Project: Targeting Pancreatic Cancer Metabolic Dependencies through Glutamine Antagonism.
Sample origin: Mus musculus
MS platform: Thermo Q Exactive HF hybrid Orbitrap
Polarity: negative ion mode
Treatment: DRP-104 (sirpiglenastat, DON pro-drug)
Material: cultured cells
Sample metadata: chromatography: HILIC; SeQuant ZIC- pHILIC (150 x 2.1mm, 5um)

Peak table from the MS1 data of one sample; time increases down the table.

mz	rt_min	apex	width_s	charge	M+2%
78.000	13.21	3.7e4	5	-	-
111.007	13.21	3.4e4	16	-	-
152.994	13.21	3.0e4	15	-	-
515.008	13.21	3.0e4	10	-	-
371.015	13.21	2.8e4	9	-	-
103.002	13.23	1.4e5	11	-	-
78.012	13.23	4.8e4	9	-	-
77.968	13.23	3.6e4	8	-	-
246.072	13.23	3.2e4	10	-	-
136.862	13.23	3.1e4	16	-	-
114.935	13.25	1.8e5	70	-	-
191.019	13.25	1.5e5	18	-	-
121.875	13.25	6.7e4	8	-	-
121.854	13.25	5.8e4	17	-	-
77.989	13.25	4.6e4	10	-	-
331.626	13.25	4.4e4	10	-	-
334.502	13.25	4.2e4	10	-	-
78.000	13.25	3.5e4	16	-	-
474.999	13.25	3.3e4	5	-	-
437.031	13.25	3.1e4	10	-	-
100.984	13.25	3.0e4	43	-	-
667.124	13.27	1.4e5	11	1	-
453.017	13.27	8.6e4	7	-	-
336.999	13.27	6.6e4	8	-	-
78.012	13.27	6.2e4	16	-	-
563.077	13.27	6.0e4	11	-	-
82.953	13.27	4.6e4	62	-	-
91.005	13.27	4.2e4	17	-	-
411.035	13.27	4.1e4	8	-	-
96.951	13.29	2.0e5	7	-	-
593.087	13.29	1.3e5	5	1	-
135.970	13.29	1.2e5	124	-	-
312.890	13.29	1.2e5	7	-	-
454.980	13.29	9.2e4	7	-	-
265.147	13.29	8.6e4	97	-	-
509.011	13.29	4.3e4	7	-	-
386.954	13.29	4.2e4	5	-	-
258.946	13.29	3.6e4	15	-	-
378.980	13.29	3.2e4	16	-	-
174.904	13.29	3.2e4	7	-	-
196.928	13.29	2.8e4	9	-	-
252.924	13.32	1.6e5	7	-	-
96.985	13.32	1.4e5	10	-	-
416.965	13.32	9.2e4	5	-	-
163.023	13.32	3.6e4	30	-	-
294.879	13.32	3.6e4	10	-	-
175.945	13.32	3.3e4	8	-	-
316.877	13.32	3.2e4	13	-	-
165.978	13.32	3.0e4	11	-	-
95.975	13.32	3.0e4	30	-	-
472.991	13.32	3.0e4	5	-	-
326.988	13.34	8.3e4	10	-	-
374.846	13.34	7.6e4	8	-	-
238.899	13.34	4.1e4	12	-	-
380.944	13.34	3.8e4	7	-	-
163.024	13.34	3.7e4	28	-	-
454.812	13.34	3.4e4	8	-	-
552.957	13.34	3.3e4	7	-	-
431.035	13.34	3.1e4	8	-	-
392.856	13.34	2.7e4	6	-	-
308.057	13.36	1.1e5	95	-	-
339.199	13.36	7.1e4	92	-	-
78.012	13.36	5.4e4	15	-	-
237.901	13.36	5.1e4	75	-	-
376.835	13.36	4.6e4	45	-	-
478.920	13.36	2.7e4	18	-	-
254.841	13.39	3.3e4	17	-	-
236.837	13.39	3.2e4	26	-	-
98.972	13.41	8.1e4	28	-	-
121.899	13.41	6.5e4	12	-	-
335.878	13.41	6.2e4	26	-	-
132.985	13.41	5.8e4	10	-	-
196.950	13.41	5.5e4	19	-	-
254.988	13.41	3.7e4	15	-	-
409.144	13.41	3.4e4	28	-	-
198.917	13.43	1.8e5	88	-	-
325.183	13.43	1.1e5	88	-	-
436.827	13.43	9.2e4	28	-	-
77.989	13.43	7.2e4	8	-	-
178.939	13.43	6.3e4	18	-	-
425.038	13.43	3.3e4	12	-	-
78.024	13.43	3.1e4	13	-	-
236.835	13.43	3.0e4	29	-	-
311.168	13.46	9.7e4	88	1	-
121.876	13.46	9.6e4	5	-	-
121.853	13.46	7.3e4	9	-	-
121.897	13.46	6.4e4	6	-	-
196.894	13.46	5.2e4	22	-	-
78.000	13.46	5.1e4	6	-	-
487.502	13.46	4.7e4	17	-	-
91.036	13.46	4.5e4	58	-	-
327.061	13.46	3.1e4	21	-	-
78.023	13.46	3.0e4	6	-	-
121.877	13.48	1.0e5	13	-	-
474.811	13.48	9.4e4	26	-	-
121.855	13.48	7.3e4	5	-	-
454.837	13.48	5.9e4	28	-	-
135.944	13.48	5.4e4	16	-	-
78.001	13.48	5.3e4	4	-	-
316.868	13.48	5.0e4	24	-	-
